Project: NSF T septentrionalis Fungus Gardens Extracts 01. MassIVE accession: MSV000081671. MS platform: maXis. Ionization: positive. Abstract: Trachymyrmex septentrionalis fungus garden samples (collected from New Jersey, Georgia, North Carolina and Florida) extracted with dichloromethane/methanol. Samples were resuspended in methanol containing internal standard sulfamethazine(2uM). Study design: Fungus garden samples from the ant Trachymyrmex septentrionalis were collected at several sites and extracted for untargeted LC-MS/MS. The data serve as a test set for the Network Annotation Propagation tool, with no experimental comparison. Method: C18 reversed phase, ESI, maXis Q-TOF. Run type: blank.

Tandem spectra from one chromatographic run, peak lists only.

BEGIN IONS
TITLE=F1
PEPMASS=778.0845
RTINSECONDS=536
322.309 5
523.467 7
589.515 10
590.519 8
603.534 100
604.536 29
605.532 5
632.568 5
633.576 12
634.578 8
693.987 38
695.001 7
719.530 9
774.556 5
END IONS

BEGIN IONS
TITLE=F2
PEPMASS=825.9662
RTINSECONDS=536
184.073 11
244.129 12
258.129 12
288.069 12
391.280 14
537.492 12
581.929 14
605.500 12
621.857 13
765.464 12
822.018 21
823.013 24
823.468 18
825.970 100
END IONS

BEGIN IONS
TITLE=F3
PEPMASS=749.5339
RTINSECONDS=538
282.279 18
339.287 30
563.498 20
575.499 34
576.511 57
577.518 100
578.526 24
579.518 18
591.532 25
592.535 17
641.091 18
711.957 20
745.547 19
747.526 36
END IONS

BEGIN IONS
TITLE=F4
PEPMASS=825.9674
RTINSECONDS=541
201.060 9
253.145 9
285.099 11
298.898 12
478.333 13
482.126 8
529.170 9
534.423 9
699.469 11
823.016 12
823.574 13
823.620 9
824.413 9
825.965 100
END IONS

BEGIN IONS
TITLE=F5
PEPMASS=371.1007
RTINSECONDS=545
250.972 12
266.999 78
267.999 16
268.979 39
281.050 21
282.053 8
283.048 16
285.009 100
286.010 24
287.010 16
299.058 44
300.062 21
301.052 9
303.022 20
END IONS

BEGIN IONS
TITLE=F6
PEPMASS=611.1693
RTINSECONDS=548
225.047 17
226.041 17
267.006 23
285.010 55
299.058 24
310.311 21
341.020 26
342.018 15
355.070 100
356.073 41
357.071 20
359.025 43
361.028 17
373.082 13
END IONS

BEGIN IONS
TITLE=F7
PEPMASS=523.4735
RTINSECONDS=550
212.007 32
212.993 29
221.108 39
266.198 31
289.799 27
337.098 44
339.219 35
440.312 32
440.973 40
471.478 32
520.471 100
521.360 33
521.456 53
521.491 39
END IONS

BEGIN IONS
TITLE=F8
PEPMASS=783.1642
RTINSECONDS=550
184.077 55
185.075 9
208.055 12
224.053 12
225.047 10
357.067 13
359.042 12
375.101 10
442.243 11
446.281 11
720.421 10
720.528 14
741.520 10
783.169 100
END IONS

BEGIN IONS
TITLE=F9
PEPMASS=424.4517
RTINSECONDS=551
173.143 8
196.073 13
197.151 8
213.164 5
243.926 9
244.069 5
322.105 4
327.090 3
351.221 7
367.234 4
383.408 3
421.391 6
421.795 2
424.450 100
END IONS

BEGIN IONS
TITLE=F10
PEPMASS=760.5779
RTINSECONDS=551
184.075 100
185.077 11
211.042 14
221.001 12
253.084 12
429.180 14
456.322 12
575.507 11
589.517 20
603.531 16
617.544 16
617.578 13
744.559 12
757.651 11
END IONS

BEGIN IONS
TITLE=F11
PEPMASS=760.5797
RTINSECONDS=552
184.073 100
185.083 11
269.132 9
330.119 12
363.344 12
444.131 9
506.291 12
562.374 11
589.510 13
603.543 17
604.541 14
619.544 27
758.591 10
760.579 11
END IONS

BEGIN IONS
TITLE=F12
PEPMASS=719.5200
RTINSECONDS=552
195.004 100
453.214 49
467.242 27
523.477 51
524.480 20
525.494 20
549.483 38
575.493 36
576.497 21
579.362 44
593.362 30
593.398 26
594.373 27
719.516 71
END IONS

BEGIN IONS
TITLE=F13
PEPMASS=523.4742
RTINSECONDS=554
179.052 28
198.187 31
209.020 18
210.893 16
221.229 21
230.151 19
231.179 21
237.202 19
273.124 28
280.231 22
289.094 23
520.491 100
521.373 16
521.506 28
END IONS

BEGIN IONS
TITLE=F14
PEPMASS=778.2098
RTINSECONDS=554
223.062 24
225.043 18
299.061 57
355.071 100
356.075 29
357.072 14
359.027 49
371.100 15
429.089 28
603.539 56
604.540 33
605.553 14
693.999 43
719.512 19
END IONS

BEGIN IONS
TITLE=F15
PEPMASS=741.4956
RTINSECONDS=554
195.005 13
285.004 10
299.057 8
335.235 8
355.066 13
356.061 9
364.371 7
460.338 9
549.490 24
551.493 7
603.537 16
604.547 13
739.459 11
741.500 100
END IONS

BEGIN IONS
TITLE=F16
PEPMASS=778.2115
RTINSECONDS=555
223.062 34
225.043 20
281.050 13
299.061 52
300.061 12
355.068 100
356.070 38
357.068 17
359.029 27
429.087 32
430.092 13
603.534 28
604.534 13
693.991 17
END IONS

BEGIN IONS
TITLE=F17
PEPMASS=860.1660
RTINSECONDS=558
279.265 6
299.058 9
343.016 4
357.070 9
358.054 6
359.027 6
360.325 4
361.045 6
373.104 4
402.229 4
691.342 4
841.174 4
842.491 4
860.168 100
END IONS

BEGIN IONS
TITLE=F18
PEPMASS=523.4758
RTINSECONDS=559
211.199 31
225.036 31
232.882 30
239.235 31
299.061 46
314.279 30
359.031 28
391.282 26
451.399 31
491.440 26
502.454 28
520.484 51
521.445 59
521.491 100
END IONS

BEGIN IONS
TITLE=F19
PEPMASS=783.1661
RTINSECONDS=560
184.074 32
285.011 7
301.056 10
355.076 30
356.072 20
357.075 8
361.020 7
368.352 10
370.324 8
579.373 7
719.520 11
720.522 11
781.192 8
783.171 100
END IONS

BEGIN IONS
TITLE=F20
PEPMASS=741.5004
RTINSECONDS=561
195.000 5
225.040 4
271.108 4
299.070 6
312.326 4
339.238 4
360.041 3
460.412 4
549.485 10
550.490 5
603.536 13
604.533 4
739.460 5
741.499 100
END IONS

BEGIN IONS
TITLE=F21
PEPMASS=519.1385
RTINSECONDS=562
225.039 20
227.025 18
240.099 16
281.055 26
299.065 100
300.059 24
326.965 23
344.977 34
345.978 22
346.967 21
516.423 22
516.450 19
516.512 19
517.445 31
END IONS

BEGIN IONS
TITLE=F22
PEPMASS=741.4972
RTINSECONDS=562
189.164 5
195.009 6
198.976 5
308.286 5
438.389 6
523.477 13
550.498 5
572.408 6
575.383 5
603.537 14
720.522 8
720.563 7
739.468 7
741.497 100
END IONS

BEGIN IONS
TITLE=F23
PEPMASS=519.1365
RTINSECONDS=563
223.059 15
225.042 27
281.051 22
282.054 15
299.065 100
300.055 20
326.969 16
344.974 20
360.026 16
437.388 15
516.449 33
516.517 22
516.552 23
517.443 83
END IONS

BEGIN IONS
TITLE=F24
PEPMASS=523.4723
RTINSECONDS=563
207.027 17
224.063 15
225.043 25
226.042 33
281.049 15
283.043 17
299.064 73
300.066 23
343.154 18
452.335 17
464.513 16
507.424 17
520.485 100
521.484 47
END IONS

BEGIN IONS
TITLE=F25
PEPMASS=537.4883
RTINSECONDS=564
223.070 58
225.044 93
227.020 82
267.030 27
271.323 46
281.055 82
282.059 30
282.282 100
299.061 96
300.063 60
305.186 27
458.319 27
534.508 78
535.493 48
END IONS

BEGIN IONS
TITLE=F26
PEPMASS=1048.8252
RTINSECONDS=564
179.175 9
207.159 6
247.109 6
299.048 7
309.278 100
310.283 18
371.716 6
441.347 11
747.481 6
814.995 6
1039.549 6
1045.589 6
1045.776 8
1046.796 6
END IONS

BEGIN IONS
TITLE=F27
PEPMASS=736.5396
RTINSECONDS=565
200.038 11
214.106 12
467.240 14
549.490 27
563.489 13
563.519 18
579.363 30
580.371 15
593.377 36
609.348 13
677.458 16
719.512 100
720.512 50
721.514 11
END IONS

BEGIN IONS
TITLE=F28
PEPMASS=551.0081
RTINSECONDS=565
190.990 15
231.208 15
254.976 14
310.313 65
319.073 15
324.338 25
382.329 14
399.389 23
450.402 18
497.489 18
503.983 14
519.320 16
547.523 14
548.516 100
END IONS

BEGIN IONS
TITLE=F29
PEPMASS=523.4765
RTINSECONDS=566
195.080 17
195.134 21
268.229 17
273.144 25
296.917 18
311.294 22
317.296 20
358.271 26
378.193 19
472.238 17
473.494 24
520.450 40
520.484 100
521.486 78
END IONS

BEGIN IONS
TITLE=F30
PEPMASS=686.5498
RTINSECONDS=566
185.104 9
225.119 8
257.227 15
259.238 11
359.030 11
362.347 8
383.315 8
384.329 100
385.328 21
386.339 9
403.701 10
511.393 9
524.256 8
599.940 9
END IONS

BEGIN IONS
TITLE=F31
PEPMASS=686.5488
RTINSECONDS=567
190.899 12
197.117 12
225.036 14
257.227 18
259.241 58
259.288 12
261.197 14
278.978 17
355.071 20
356.069 22
384.331 100
385.329 31
429.089 16
684.604 14
END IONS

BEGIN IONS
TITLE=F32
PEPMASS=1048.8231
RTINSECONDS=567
218.110 3
231.111 3
309.279 100
310.285 14
335.296 4
390.229 3
405.263 3
608.844 3
739.602 3
780.649 3
819.509 3
1015.438 3
1027.779 3
1048.819 12
END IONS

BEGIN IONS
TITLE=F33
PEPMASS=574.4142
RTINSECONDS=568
203.181 10
225.066 9
240.223 10
243.117 12
252.235 8
252.964 8
283.295 9
308.292 100
308.337 8
410.393 8
412.357 10
555.532 9
571.501 8
572.516 31
END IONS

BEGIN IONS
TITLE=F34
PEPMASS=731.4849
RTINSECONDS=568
184.068 23
195.002 100
362.339 29
422.205 21
537.492 35
538.498 19
559.456 38
587.498 18
589.508 27
591.534 20
719.522 20
729.593 21
729.959 18
731.491 27
END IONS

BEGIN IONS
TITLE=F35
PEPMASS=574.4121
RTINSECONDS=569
199.147 22
226.212 24
245.227 17
297.246 20
303.166 15
307.245 13
308.296 100
308.386 16
309.300 27
351.300 13
396.372 13
407.346 14
571.488 21
572.520 23
END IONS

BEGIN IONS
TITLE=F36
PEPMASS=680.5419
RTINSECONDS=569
174.134 14
201.161 13
280.266 15
313.275 16
364.359 100
365.365 22
398.346 32
510.459 17
537.482 84
538.483 31
563.489 14
579.417 12
597.950 35
677.454 52
END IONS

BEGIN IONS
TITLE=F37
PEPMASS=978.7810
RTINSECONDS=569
195.120 5
281.249 8
283.264 100
284.267 11
309.279 59
310.280 11
324.305 5
329.117 5
669.508 6
723.516 6
815.430 6
921.729 4
976.517 6
978.791 11
END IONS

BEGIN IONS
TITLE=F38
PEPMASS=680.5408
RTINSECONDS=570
173.129 11
265.160 17
278.239 11
344.205 12
363.348 11
364.358 29
365.358 11
398.343 16
421.224 14
537.489 100
538.488 31
565.345 11
677.448 18
678.465 44
END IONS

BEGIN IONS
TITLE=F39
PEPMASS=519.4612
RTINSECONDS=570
201.164 9
219.212 8
243.121 9
251.044 9
274.273 12
278.293 9
309.263 10
319.228 8
516.421 13
516.463 21
517.309 9
517.444 21
517.479 26
519.464 100
END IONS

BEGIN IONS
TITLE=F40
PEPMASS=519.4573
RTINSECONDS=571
194.201 20
214.129 14
248.238 18
251.179 16
259.247 18
315.290 14
359.369 15
453.954 15
500.437 14
516.454 50
517.284 13
517.448 100
517.505 18
517.550 14
END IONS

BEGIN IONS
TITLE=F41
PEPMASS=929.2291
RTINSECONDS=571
223.068 30
299.057 28
348.266 29
355.072 88
356.069 34
357.057 39
359.025 61
371.101 28
400.987 27
415.032 100
477.000 29
489.063 49
563.070 42
924.999 29
END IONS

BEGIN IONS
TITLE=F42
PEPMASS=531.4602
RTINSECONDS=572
167.992 10
189.160 11
190.169 14
205.101 9
217.192 16
223.153 12
313.939 9
336.195 9
356.136 12
387.388 12
528.450 14
528.536 24
529.437 23
531.463 100
END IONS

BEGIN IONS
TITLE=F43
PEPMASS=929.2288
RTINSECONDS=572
297.081 47
299.065 71
301.056 38
355.066 37
359.026 85
371.094 44
415.039 100
416.060 41
418.990 63
419.999 39
475.004 59
489.057 54
565.087 37
925.014 49
END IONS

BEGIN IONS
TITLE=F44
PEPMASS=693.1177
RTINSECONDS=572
259.246 10
311.323 11
327.294 19
343.217 14
366.369 10
390.368 11
392.391 64
393.386 15
523.465 15
551.504 71
552.512 38
576.506 12
677.476 12
693.121 100
END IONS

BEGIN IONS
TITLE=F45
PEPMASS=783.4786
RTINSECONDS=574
184.070 16
222.146 8
225.063 8
235.091 7
256.216 7
269.114 7
309.273 12
357.157 8
502.331 7
594.373 10
603.226 8
720.520 17
722.533 8
783.478 100
END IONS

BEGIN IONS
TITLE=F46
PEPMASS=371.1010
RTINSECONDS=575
225.042 14
266.998 34
268.001 12
268.980 27
269.978 14
281.052 13
283.029 16
285.010 100
286.010 16
287.005 5
299.064 46
300.068 7
301.052 7
303.016 14
END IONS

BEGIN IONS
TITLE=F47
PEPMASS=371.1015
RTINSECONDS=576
207.038 8
250.970 8
266.998 71
267.999 16
268.976 45
281.051 12
282.058 8
283.030 9
283.048 8
285.009 100
286.013 23
299.064 70
300.060 7
303.026 13
END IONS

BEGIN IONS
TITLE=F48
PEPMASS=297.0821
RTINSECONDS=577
203.002 12
225.039 22
227.039 20
230.887 12
248.988 15
265.020 39
266.019 14
267.003 66
268.010 18
281.048 58
282.055 19
283.028 100
284.035 12
285.031 27
END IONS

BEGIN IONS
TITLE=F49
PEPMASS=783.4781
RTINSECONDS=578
174.133 6
179.085 6
184.073 11
185.129 4
235.089 5
325.166 4
347.191 4
495.911 4
719.524 6
720.526 11
721.539 4
741.492 4
781.543 4
783.478 100
END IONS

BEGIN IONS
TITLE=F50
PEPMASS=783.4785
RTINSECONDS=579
184.069 7
185.138 6
195.004 3
308.294 5
384.368 4
539.205 3
552.506 4
631.551 3
695.993 5
719.520 5
720.524 5
722.538 6
742.495 4
783.480 100
END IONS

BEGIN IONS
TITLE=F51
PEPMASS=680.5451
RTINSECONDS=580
173.131 18
313.329 16
327.070 16
364.357 74
365.362 31
366.377 18
398.343 100
439.206 16
537.485 52
563.505 19
565.358 22
597.957 27
677.547 20
678.480 26
END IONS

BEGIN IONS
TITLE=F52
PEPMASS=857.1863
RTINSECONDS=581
223.066 14
225.060 6
281.050 7
299.060 22
300.062 7
301.057 11
355.072 30
356.070 21
357.068 16
359.024 6
429.087 10
430.087 8
431.089 7
857.185 100
END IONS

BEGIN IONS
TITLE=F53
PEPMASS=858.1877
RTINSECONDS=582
223.063 7
224.063 6
225.042 5
299.060 12
300.064 12
301.059 11
302.067 6
355.070 20
356.071 16
357.070 11
358.074 6
359.070 6
431.085 6
858.186 100
END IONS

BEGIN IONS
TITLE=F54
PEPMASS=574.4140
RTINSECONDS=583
169.003 3
188.151 3
256.142 3
308.294 100
309.297 20
310.308 8
332.290 3
336.284 3
395.335 3
545.571 4
570.592 3
571.520 5
572.437 4
572.509 11
END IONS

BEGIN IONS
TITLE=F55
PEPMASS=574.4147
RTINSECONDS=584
187.146 5
201.165 5
245.229 4
266.264 6
279.117 5
280.263 4
308.294 100
309.229 4
309.302 23
317.094 5
541.289 4
571.510 7
572.482 10
572.522 9
END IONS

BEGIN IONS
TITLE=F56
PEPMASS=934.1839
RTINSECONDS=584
223.063 11
281.247 13
283.263 72
284.260 14
309.277 53
310.280 23
355.074 14
356.069 18
359.028 23
361.021 20
417.041 11
930.506 15
931.501 21
934.179 100
END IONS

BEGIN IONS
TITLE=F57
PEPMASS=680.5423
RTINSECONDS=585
173.132 40
174.133 9
185.131 11
256.219 9
312.324 9
364.358 100
398.344 41
399.345 19
439.203 8
537.484 35
566.352 12
599.952 11
661.452 7
677.470 12
END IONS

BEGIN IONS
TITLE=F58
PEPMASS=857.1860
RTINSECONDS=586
223.061 17
285.007 11
299.064 13
300.059 9
301.061 12
355.071 25
356.069 22
357.065 30
358.061 10
359.028 9
360.029 10
429.092 18
430.082 9
857.190 100
END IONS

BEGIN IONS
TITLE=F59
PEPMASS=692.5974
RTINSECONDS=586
255.206 7
388.359 7
390.381 15
392.390 100
393.392 22
410.403 15
523.472 12
550.501 6
551.323 7
551.499 51
552.501 19
553.495 6
677.469 12
689.565 22
END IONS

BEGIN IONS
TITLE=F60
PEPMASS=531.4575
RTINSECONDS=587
181.161 9
238.192 9
245.227 9
249.251 9
301.291 12
320.194 9
446.442 10
447.435 9
481.480 11
528.469 16
528.508 10
529.445 41
529.506 12
531.456 100
END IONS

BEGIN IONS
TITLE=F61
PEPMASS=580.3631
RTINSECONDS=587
167.992 34
184.127 19
203.142 20
256.219 27
259.205 17
296.294 30
310.305 23
395.374 32
414.376 20
562.350 100
563.365 26
577.454 23
578.464 35
578.571 39
END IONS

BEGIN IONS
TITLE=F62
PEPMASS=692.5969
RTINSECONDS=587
301.216 9
388.355 11
390.376 7
392.388 100
393.390 26
410.402 13
523.472 13
551.505 47
552.505 18
565.339 9
677.470 16
689.565 19
690.568 19
692.607 7
END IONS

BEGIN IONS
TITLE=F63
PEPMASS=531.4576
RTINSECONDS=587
189.164 14
221.244 10
245.226 8
264.174 8
338.265 7
343.334 8
479.470 8
481.480 16
483.493 11
528.522 12
529.358 7
529.448 30
529.514 9
531.456 100
END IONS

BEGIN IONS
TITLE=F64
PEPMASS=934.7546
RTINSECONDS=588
249.056 4
283.263 100
284.267 26
309.278 90
310.282 24
311.289 5
327.291 5
353.302 5
765.479 4
931.185 4
931.704 8
932.736 5
933.189 9
934.756 9
END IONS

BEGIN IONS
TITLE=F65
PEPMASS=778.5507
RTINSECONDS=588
325.270 9
353.308 7
453.219 13
467.233 12
579.360 26
580.366 7
590.529 8
593.374 33
594.389 9
603.538 38
604.536 31
693.989 71
719.519 100
720.515 34
END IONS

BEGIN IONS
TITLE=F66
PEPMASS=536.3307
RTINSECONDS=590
253.041 60
254.048 12
281.302 10
282.275 69
283.289 14
299.065 10
299.297 15
309.106 100
365.169 62
366.174 31
533.474 83
534.422 15
534.492 59
534.565 29
END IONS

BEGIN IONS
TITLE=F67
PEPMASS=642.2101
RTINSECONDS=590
223.063 22
225.044 19
237.080 100
238.081 15
266.999 26
281.052 18
285.010 41
299.062 64
300.065 17
355.070 92
356.070 43
357.067 28
359.028 47
364.360 17
END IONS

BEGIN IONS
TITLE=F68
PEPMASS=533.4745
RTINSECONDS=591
201.129 9
207.037 11
225.048 15
253.043 38
281.301 11
282.282 21
299.063 22
309.108 40
363.179 10
365.164 22
481.496 12
530.475 38
531.457 100
533.472 78
END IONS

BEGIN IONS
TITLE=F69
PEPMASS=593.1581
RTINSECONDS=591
239.094 32
266.998 28
281.049 28
285.010 66
299.064 41
308.296 54
336.324 100
337.329 21
344.972 18
355.069 32
356.069 16
364.358 98
365.360 32
418.994 17
END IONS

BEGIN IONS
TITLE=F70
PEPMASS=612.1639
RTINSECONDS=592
223.062 38
225.045 49
239.092 17
267.001 25
281.051 39
285.008 36
299.062 100
300.063 21
301.063 21
355.069 95
356.072 48
357.066 17
362.339 24
373.081 21
END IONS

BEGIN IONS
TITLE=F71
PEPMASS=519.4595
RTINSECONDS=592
175.145 6
178.092 6
207.030 5
218.108 5
252.267 5
302.289 5
329.312 9
345.336 5
351.303 10
375.390 5
399.399 6
516.466 6
517.450 35
519.458 100
END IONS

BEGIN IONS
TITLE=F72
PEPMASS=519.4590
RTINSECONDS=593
171.111 11
189.160 11
203.180 12
219.208 12
247.257 11
251.039 13
251.065 11
263.836 11
318.327 14
344.970 9
467.460 10
468.461 10
517.443 71
519.460 100
END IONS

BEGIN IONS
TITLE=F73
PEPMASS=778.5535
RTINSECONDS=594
340.306 8
453.217 15
454.213 10
579.358 44
593.380 46
594.379 21
603.538 33
604.544 38
693.993 96
694.994 24
719.516 100
720.520 57
721.518 19
775.608 9
END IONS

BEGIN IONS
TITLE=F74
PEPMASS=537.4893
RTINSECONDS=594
207.117 12
271.250 12
282.280 100
283.281 34
284.291 16
299.058 18
309.104 39
310.117 15
310.304 26
365.157 17
366.175 12
534.494 68
535.472 47
535.507 47
END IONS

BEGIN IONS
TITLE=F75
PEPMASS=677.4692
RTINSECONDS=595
312.324 21
362.339 26
364.353 100
365.364 29
398.352 31
439.201 52
440.198 25
453.217 55
454.233 27
537.482 22
551.323 57
552.324 28
565.342 33
579.358 34
END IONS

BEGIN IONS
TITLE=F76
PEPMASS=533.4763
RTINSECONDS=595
255.187 9
269.188 10
282.282 17
285.259 8
341.331 10
363.172 11
367.337 9
381.354 8
387.393 8
408.416 9
481.473 8
530.463 34
531.455 71
533.472 100
END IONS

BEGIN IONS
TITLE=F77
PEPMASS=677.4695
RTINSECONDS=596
327.075 23
328.083 15
340.358 13
364.356 100
398.340 25
421.212 14
439.206 32
453.215 69
537.487 41
551.326 52
553.329 16
606.562 22
675.595 16
677.472 94
END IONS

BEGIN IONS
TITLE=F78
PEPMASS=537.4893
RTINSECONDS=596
177.130 10
191.181 11
282.279 100
299.303 21
309.114 10
310.306 9
437.314 10
481.837 13
485.507 10
502.419 10
521.526 10
534.445 9
534.502 43
535.492 49
END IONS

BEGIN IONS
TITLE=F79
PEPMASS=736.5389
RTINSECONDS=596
327.086 12
362.340 11
453.216 20
467.230 12
551.327 19
579.360 12
593.376 27
594.373 14
677.463 29
678.474 15
679.480 10
719.518 100
720.521 34
721.524 19
END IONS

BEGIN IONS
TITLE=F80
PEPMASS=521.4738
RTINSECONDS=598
175.145 13
179.174 11
189.167 20
193.180 10
211.201 11
225.040 33
227.022 12
281.051 27
301.282 11
317.318 12
339.171 13
518.449 39
519.459 81
521.474 100
END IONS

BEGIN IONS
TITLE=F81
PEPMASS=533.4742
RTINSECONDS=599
215.177 8
245.228 7
253.196 7
281.299 11
282.278 10
311.110 7
317.315 7
318.796 9
371.360 9
400.323 7
425.429 6
530.476 16
531.460 84
533.479 100
END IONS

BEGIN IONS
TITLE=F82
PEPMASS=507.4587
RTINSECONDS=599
300.240 8
318.806 13
363.792 9
387.397 10
426.376 9
427.387 9
447.435 8
456.468 8
457.470 18
494.260 11
504.467 15
505.362 10
505.459 34
507.459 100
END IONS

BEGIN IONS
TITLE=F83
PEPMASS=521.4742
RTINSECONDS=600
179.188 11
187.155 9
209.032 9
223.060 12
225.045 14
228.266 10
233.226 8
240.232 10
248.242 9
299.065 33
469.482 12
518.471 36
519.461 73
521.476 100
END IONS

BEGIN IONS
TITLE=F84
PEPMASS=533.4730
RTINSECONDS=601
207.033 11
225.039 14
239.093 33
266.994 27
282.279 29
285.010 30
299.059 19
344.975 20
355.075 31
359.028 22
481.473 11
483.501 12
530.444 18
531.461 100
END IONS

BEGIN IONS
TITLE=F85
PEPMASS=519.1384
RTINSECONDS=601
225.045 13
239.096 10
281.051 31
282.053 10
283.029 13
299.062 100
300.061 21
301.060 20
326.964 15
341.015 7
344.977 30
345.977 8
359.028 9
517.441 8
END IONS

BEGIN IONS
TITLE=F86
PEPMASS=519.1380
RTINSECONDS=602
225.039 9
239.095 7
281.050 37
283.032 15
299.062 100
300.062 23
301.057 23
326.969 12
328.964 7
344.974 33
345.979 8
346.975 9
359.027 12
517.450 13
END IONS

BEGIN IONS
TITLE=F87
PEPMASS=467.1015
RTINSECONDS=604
193.134 5
221.090 7
225.041 5
226.041 6
228.048 14
230.996 5
286.258 6
298.273 5
356.230 6
361.026 12
362.021 11
464.424 10
464.499 6
467.100 100
END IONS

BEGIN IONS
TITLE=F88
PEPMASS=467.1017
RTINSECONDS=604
181.119 4
207.032 5
225.046 9
239.090 4
295.110 4
300.061 4
342.028 5
343.022 13
344.187 5
359.029 8
360.029 6
361.025 29
365.034 5
467.100 100
END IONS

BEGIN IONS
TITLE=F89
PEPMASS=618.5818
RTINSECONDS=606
198.186 4
236.236 5
282.283 5
336.325 100
337.329 44
338.331 4
362.337 18
363.345 5
364.354 60
365.359 28
401.297 3
523.470 4
615.561 4
616.564 6
END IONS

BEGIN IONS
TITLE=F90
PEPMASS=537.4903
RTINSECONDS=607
179.094 9
219.206 13
255.207 10
281.296 22
282.278 100
285.006 14
299.305 10
447.926 8
478.490 15
534.485 31
534.511 32
535.222 9
535.422 19
535.498 63
END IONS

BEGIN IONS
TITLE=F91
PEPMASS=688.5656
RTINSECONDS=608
177.132 9
209.089 10
361.214 10
384.326 85
385.327 28
386.341 17
406.428 9
415.311 10
439.211 10
551.322 11
551.493 24
589.520 11
686.544 10
688.567 100
END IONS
